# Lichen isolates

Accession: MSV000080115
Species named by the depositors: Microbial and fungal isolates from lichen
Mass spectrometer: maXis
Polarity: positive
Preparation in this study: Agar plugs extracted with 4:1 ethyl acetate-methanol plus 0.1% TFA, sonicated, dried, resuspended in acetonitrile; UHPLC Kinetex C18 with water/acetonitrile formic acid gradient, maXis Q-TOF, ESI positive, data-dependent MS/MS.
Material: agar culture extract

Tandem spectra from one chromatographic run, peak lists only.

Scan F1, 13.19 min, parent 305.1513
* 305.1558, 100%
* 303.1375, 51%
* 266.0820, 7%
* 261.9263, 6%
* 302.0734, 6%
* 247.0177, 6%
* 296.1595, 6%
* 244.9044, 6%
* 172.8648, 6%
* 121.8593, 6%
* 129.0550, 6%
* 185.1176, 6%
* 235.1513, 5%
* 241.1654, 5%
* 89.9933, 5%
* 149.0218, 5%
* 94.0697, 5%
* 109.1117, 5%
* 82.0194, 5%
* 263.1648, 5%
* 242.1617, 5%
* 269.2112, 5%
* 213.1075, 4%
* 235.2001, 4%

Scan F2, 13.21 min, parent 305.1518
* 305.1555, 100%
* 303.1341, 24%
* 241.1640, 7%
* 281.0396, 7%
* 302.7206, 7%
* 205.0922, 6%
* 263.0034, 6%
* 288.8409, 6%
* 303.1814, 6%
* 205.1577, 6%
* 277.1591, 6%
* 167.9723, 5%
* 221.9638, 5%
* 255.9659, 5%
* 211.1941, 5%
* 301.2576, 5%
* 283.8696, 5%
* 250.0614, 5%
* 158.9645, 5%
* 297.2223, 5%

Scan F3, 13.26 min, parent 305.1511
* 303.1507, 100%
* 258.0146, 59%
* 257.1233, 49%
* 264.9147, 49%
* 83.9486, 47%
* 244.9389, 46%
* 205.0553, 45%
* 207.1355, 45%
* 232.1062, 45%
* 245.8961, 45%
* 303.0846, 45%
* 303.1817, 44%

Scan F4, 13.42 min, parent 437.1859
* 437.1918, 100%
* 299.2544, 11%
* 329.8499, 11%
* 169.0961, 10%
* 141.9566, 9%
* 279.1937, 9%
* 174.0810, 9%
* 269.2566, 9%
* 415.1964, 9%
* 310.1695, 8%
* 379.3156, 8%
* 356.1952, 8%
* 375.0285, 8%
* 383.3019, 8%
* 385.0312, 8%
* 417.3365, 8%
* 330.7000, 8%
* 228.9959, 8%
* 308.1432, 8%
* 184.8873, 7%
* 421.0898, 7%
* 163.0760, 7%
* 307.0890, 7%
* 422.3651, 7%
* 333.2743, 7%
* 349.7933, 7%
* 434.8711, 7%
* 421.3555, 5%

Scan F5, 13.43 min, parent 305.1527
* 305.1570, 100%
* 247.1269, 9%
* 198.9699, 8%
* 185.9769, 8%
* 111.0222, 7%
* 164.9087, 7%
* 276.9037, 7%
* 302.9177, 7%
* 210.8902, 6%

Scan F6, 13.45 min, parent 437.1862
* 435.2437, 100%
* 421.3395, 82%
* 344.7379, 70%
* 303.1258, 65%
* 156.9632, 62%
* 214.2508, 61%
* 322.9175, 57%
* 399.3035, 56%
* 333.1661, 55%
* 434.8714, 53%
* 141.9543, 52%
* 239.1542, 52%
* 419.3234, 52%
* 283.2828, 51%
* 409.4093, 51%
* 138.0287, 49%
* 171.2200, 49%
* 435.3820, 48%
* 198.8775, 45%
* 405.9010, 45%
* 435.1578, 45%
* 419.3915, 40%

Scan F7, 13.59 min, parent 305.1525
* 258.0618, 100%
* 120.9205, 85%
* 149.0217, 85%
* 218.9019, 80%
* 239.1508, 80%
* 181.8765, 78%

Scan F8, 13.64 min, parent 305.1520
* 305.1562, 100%
* 272.1289, 10%
* 289.1610, 8%
* 300.3563, 8%
* 278.9315, 8%
* 300.8881, 8%
* 259.8817, 7%
* 281.8477, 7%
* 190.8648, 7%
* 244.1388, 7%
* 229.1528, 7%
* 237.8664, 7%
* 217.8817, 6%
* 255.8831, 6%
* 303.1340, 5%

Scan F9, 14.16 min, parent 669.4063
* 669.4156, 100%
* 664.2985, 9%
* 666.5422, 8%
* 359.2257, 7%
* 637.4128, 7%
* 243.1196, 7%
* 257.1325, 7%
* 208.9380, 7%
* 226.9480, 7%
* 440.2635, 7%
* 449.2541, 7%
* 666.8934, 7%
* 455.9019, 7%
* 226.1435, 6%
* 366.0406, 6%
* 292.0972, 6%
* 99.8647, 6%
* 562.9933, 6%
* 571.8212, 6%
* 604.3897, 6%
* 604.8742, 6%
* 648.4603, 6%

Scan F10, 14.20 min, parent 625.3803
* 580.3058, 100%
* 291.2032, 90%
* 362.8298, 72%
* 622.4221, 67%
* 489.8602, 64%
* 576.0029, 60%
* 315.1779, 57%
* 501.5457, 57%
* 265.9649, 55%
* 623.1319, 55%
* 520.0878, 54%
* 491.1826, 52%
* 543.0405, 52%
* 619.4309, 52%
* 623.4167, 52%

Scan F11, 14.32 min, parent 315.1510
* 315.1525, 100%
* 171.0031, 12%
* 259.7079, 7%
* 240.2324, 7%
* 297.1188, 7%
* 273.1735, 6%
* 313.2018, 6%
* 189.0155, 6%
* 203.9020, 5%
* 295.2280, 5%
* 268.8940, 5%
* 149.0579, 5%
* 187.0831, 5%
* 313.2292, 5%

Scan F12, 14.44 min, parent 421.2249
* 421.2311, 100%
* 419.1865, 22%
* 319.3867, 10%
* 321.1410, 8%
* 418.2812, 8%
* 86.8974, 8%
* 323.1504, 7%
* 146.9830, 6%
* 419.2958, 6%
* 226.9467, 6%
* 221.0495, 4%

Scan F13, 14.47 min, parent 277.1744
* 149.0231, 100%
* 159.1151, 14%
* 150.0302, 10%
* 217.1566, 10%
* 196.9008, 9%
* 137.0950, 8%
* 159.0818, 8%
* 262.8646, 8%
* 261.1367, 8%
* 195.8994, 8%
* 205.0808, 8%
* 232.9771, 8%
* 257.2476, 8%
* 149.0728, 7%
* 183.1137, 7%
* 187.1107, 7%
* 221.1204, 7%
* 86.0275, 7%
* 107.9153, 7%
* 105.0665, 6%
* 173.1318, 6%
* 179.1066, 6%
* 203.1726, 6%
* 203.1117, 6%
* 235.1704, 5%

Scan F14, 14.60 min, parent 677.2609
* 677.2689, 100%
* 367.1349, 25%
* 281.1001, 19%
* 453.1695, 17%
* 557.2073, 16%
* 299.1059, 15%
* 539.2038, 15%
* 385.1429, 13%
* 635.2391, 12%
* 625.2118, 12%
* 535.4589, 11%
* 591.7294, 11%
* 643.2673, 11%
* 299.1335, 11%
* 582.0812, 10%
* 369.1523, 10%
* 625.7385, 9%
* 401.1034, 8%
* 674.5708, 8%
* 135.1165, 8%
* 317.1812, 8%
* 582.2060, 8%
* 205.0693, 8%
* 540.2244, 8%
* 320.2299, 8%
* 367.6762, 8%
* 539.7064, 8%
* 575.7549, 8%

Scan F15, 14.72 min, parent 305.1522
* 149.0190, 100%
* 264.9078, 79%
* 204.0245, 77%
* 285.2796, 75%
* 133.8723, 72%
* 194.8560, 65%
* 143.9223, 63%
* 217.1476, 63%
* 174.0023, 62%
* 127.1671, 58%
* 126.8508, 55%
* 201.1575, 52%

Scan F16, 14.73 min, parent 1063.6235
* 1063.6294, 100%
* 984.6920, 11%
* 587.6356, 11%
* 954.1718, 11%
* 383.2993, 9%
* 837.6613, 9%
* 649.4084, 8%
* 626.8190, 8%
* 695.0363, 7%
* 440.2923, 7%
* 760.2537, 7%
* 778.5442, 7%
* 1060.6071, 5%

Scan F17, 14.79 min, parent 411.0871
* 409.3304, 100%
* 371.1712, 99%
* 408.2622, 91%
* 298.9369, 83%
* 407.6833, 83%
* 234.7850, 68%
* 265.7800, 66%
* 409.1837, 64%
* 151.0012, 63%
* 363.9492, 63%
* 397.8729, 63%
* 267.2617, 58%
* 281.0494, 58%
* 282.7868, 58%
* 311.1906, 58%
* 409.0992, 58%
* 237.0411, 57%
* 283.0015, 57%
* 409.2772, 57%
* 339.7265, 55%
* 184.8793, 54%
* 225.0721, 54%
* 328.9759, 54%
* 355.3094, 54%
* 377.2561, 54%
* 394.3828, 54%
* 246.1892, 53%
* 409.2408, 53%

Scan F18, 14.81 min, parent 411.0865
* 411.0919, 100%
* 330.1211, 2%
* 407.0987, 2%
* 359.4218, 2%
* 164.0790, 2%
* 402.7190, 2%
* 340.1814, 2%
* 320.0160, 2%
* 391.2504, 2%
* 349.1122, 2%
* 202.2287, 2%
* 315.2908, 2%
* 353.7053, 2%
* 299.0812, 2%
* 408.3659, 2%
* 164.1530, 2%
* 303.1498, 2%
* 340.3319, 2%
* 342.1004, 2%
* 366.6652, 2%
* 407.4742, 2%
* 372.3429, 1%
* 171.0402, 1%
* 250.2437, 1%
* 327.2740, 1%
* 228.2856, 1%
* 273.9407, 1%
* 338.3740, 1%

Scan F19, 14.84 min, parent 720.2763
* 720.2869, 100%
* 367.1352, 30%
* 453.1682, 30%
* 401.2839, 23%
* 281.0974, 22%
* 539.2150, 21%
* 299.1061, 20%
* 582.2424, 19%
* 625.7511, 15%
* 454.1700, 14%
* 711.2867, 14%
* 625.2441, 13%
* 668.2549, 13%
* 384.2716, 12%
* 677.7744, 11%
* 196.0696, 10%
* 471.1873, 10%
* 343.2430, 10%
* 491.9287, 10%
* 627.2848, 9%
* 364.1278, 9%
* 301.1400, 9%
* 591.7443, 9%
* 282.0932, 9%
* 109.0320, 8%
* 621.4590, 8%
* 370.2751, 8%
* 582.7296, 8%

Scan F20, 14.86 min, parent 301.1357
* 281.0487, 100%
* 299.0578, 45%
* 245.0810, 41%
* 265.0293, 27%
* 283.0284, 17%
* 246.1207, 17%
* 189.0186, 15%
* 240.8904, 15%
* 139.0549, 14%
* 299.1229, 14%
* 299.2015, 14%
* 225.8564, 13%
* 242.0936, 13%
* 263.2261, 13%
* 98.0925, 12%
* 236.7319, 12%
* 269.0088, 12%
* 283.0552, 12%
* 239.0312, 12%
* 224.8107, 12%
* 281.2097, 12%
* 224.0593, 12%
* 229.8010, 11%
* 184.8777, 10%
* 282.0551, 10%

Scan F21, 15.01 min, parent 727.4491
* 727.4547, 100%
* 589.5292, 9%
* 321.8773, 8%
* 399.2793, 8%
* 230.9578, 8%
* 563.5052, 7%
* 369.2691, 7%
* 91.8665, 7%
* 620.4862, 6%
* 589.4847, 6%
* 643.3509, 6%
* 670.8242, 6%
* 433.2166, 5%
* 320.8568, 5%
* 723.4985, 5%
* 601.3057, 5%
* 526.1285, 5%
* 587.0323, 5%
* 413.2829, 4%

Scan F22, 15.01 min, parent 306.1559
* 149.0199, 100%
* 245.1440, 57%
* 108.0724, 48%
* 167.0307, 45%
* 220.9180, 45%
* 171.0975, 44%
* 275.7953, 42%
* 205.9137, 41%
* 277.2416, 39%

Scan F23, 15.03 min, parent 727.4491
* 727.4590, 100%
* 589.5234, 8%
* 382.7893, 7%
* 265.0992, 6%
* 618.4162, 6%
* 384.6920, 6%
* 723.5049, 6%
* 283.2260, 5%
* 327.2311, 5%
* 659.7769, 5%
* 226.9531, 5%
* 413.2835, 5%
* 585.9292, 5%
* 120.9645, 5%
* 268.0662, 5%
* 310.9275, 5%
* 315.1816, 5%
* 569.4586, 5%
* 590.5230, 5%
* 287.8607, 5%
* 586.4786, 5%
* 653.5645, 5%
* 719.0745, 4%
* 237.2190, 4%
* 256.2684, 4%
* 382.8749, 4%
* 427.7741, 4%
* 442.8731, 4%

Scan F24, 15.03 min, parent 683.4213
* 435.2245, 100%
* 483.4587, 100%
* 320.8536, 78%
* 371.2802, 78%
* 144.9366, 75%
* 597.3060, 75%
* 369.2640, 71%
* 571.3409, 66%
* 571.3790, 65%
* 171.0612, 60%
* 681.4293, 60%
* 226.9436, 57%
* 229.1016, 53%
* 284.2654, 51%
* 299.2606, 51%
* 480.8975, 51%
* 586.5364, 51%

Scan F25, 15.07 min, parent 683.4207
* 369.2622, 100%
* 184.0681, 86%
* 225.2104, 85%
* 299.2607, 79%
* 459.8027, 79%
* 554.2570, 79%
* 155.1008, 77%
* 459.3546, 73%
* 555.7386, 73%
* 592.7364, 73%
* 522.6188, 71%
* 615.7849, 71%
* 545.7289, 70%
* 237.2156, 68%
* 392.3179, 68%
* 628.7584, 68%
* 505.6099, 67%
* 183.0622, 65%
* 244.2099, 65%
* 201.0021, 64%
* 567.7775, 64%
* 622.6296, 62%
* 151.1674, 61%
* 370.2639, 61%
* 540.2144, 61%
* 630.3565, 61%
* 488.8911, 59%
* 650.3922, 59%

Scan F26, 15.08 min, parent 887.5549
* 171.0714, 100%
* 361.2238, 98%
* 226.9481, 85%
* 334.8026, 83%
* 475.1281, 80%
* 515.9017, 76%
* 808.2956, 76%
* 883.6042, 74%
* 829.5520, 72%
* 498.1323, 70%
* 739.4712, 70%
* 741.8654, 69%
* 810.7420, 67%
* 883.8765, 67%
* 405.1270, 65%
* 615.0985, 65%
* 725.5142, 65%
* 758.8816, 65%

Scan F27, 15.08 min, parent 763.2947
* 539.2018, 100%
* 761.4993, 89%
* 625.2439, 65%
* 730.3057, 48%
* 668.7572, 47%
* 528.2168, 43%
* 627.8953, 43%
* 299.1039, 39%
* 626.2590, 39%
* 283.0993, 37%
* 367.1193, 37%
* 677.2833, 37%
* 369.1504, 36%
* 557.2260, 36%
* 285.8208, 35%
* 711.7374, 35%
* 385.1449, 35%
* 614.2448, 34%
* 200.9429, 33%
* 259.1191, 33%
* 711.7852, 33%
* 712.7095, 32%
* 261.9839, 31%
* 410.9568, 31%
* 496.1884, 31%
* 625.7476, 31%
* 592.8237, 31%
* 540.1968, 30%

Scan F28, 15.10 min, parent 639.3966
* 639.4050, 100%
* 470.5308, 7%
* 512.0893, 7%
* 301.2125, 6%
* 186.0829, 6%
* 437.8984, 6%
* 200.9459, 5%
* 636.3932, 5%
* 483.0079, 5%
* 635.7910, 5%
* 375.1947, 5%
* 223.1336, 4%
* 226.9366, 4%
* 532.7053, 4%

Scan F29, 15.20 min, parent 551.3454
* 549.4544, 100%
* 513.3329, 90%
* 549.5441, 80%
* 482.1682, 77%
* 180.9789, 71%
* 387.2804, 71%
* 287.1416, 70%
* 218.1901, 65%
* 301.7066, 65%
* 329.0048, 65%
* 490.9886, 64%
* 549.3575, 64%
* 508.9141, 62%
* 215.0814, 61%
* 447.2398, 58%
* 468.8181, 58%
* 482.3692, 58%
* 183.1028, 55%
* 284.2652, 55%
* 317.2661, 55%
* 385.2580, 55%
* 156.0717, 54%
* 423.2042, 54%
* 372.2778, 52%
* 398.9574, 52%
* 527.9977, 52%
* 362.3447, 51%
* 548.8304, 51%

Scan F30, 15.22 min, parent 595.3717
* 595.3782, 100%
* 298.3106, 5%
* 355.0845, 4%
* 510.2831, 4%
* 593.8475, 4%
* 139.8493, 3%
* 564.6288, 3%
* 235.7987, 3%
* 460.4138, 3%
* 525.8734, 3%
* 592.8584, 3%
* 167.0603, 3%
* 301.1159, 3%
* 357.2143, 3%
* 440.9359, 3%
* 155.0663, 3%
* 433.8759, 3%
* 516.3863, 3%
* 127.0370, 3%
* 540.3956, 3%
* 338.7259, 3%
* 199.0965, 3%
* 214.1153, 3%
* 226.9525, 3%
* 454.2420, 3%
* 524.2999, 3%
* 192.0573, 3%
* 445.1127, 3%
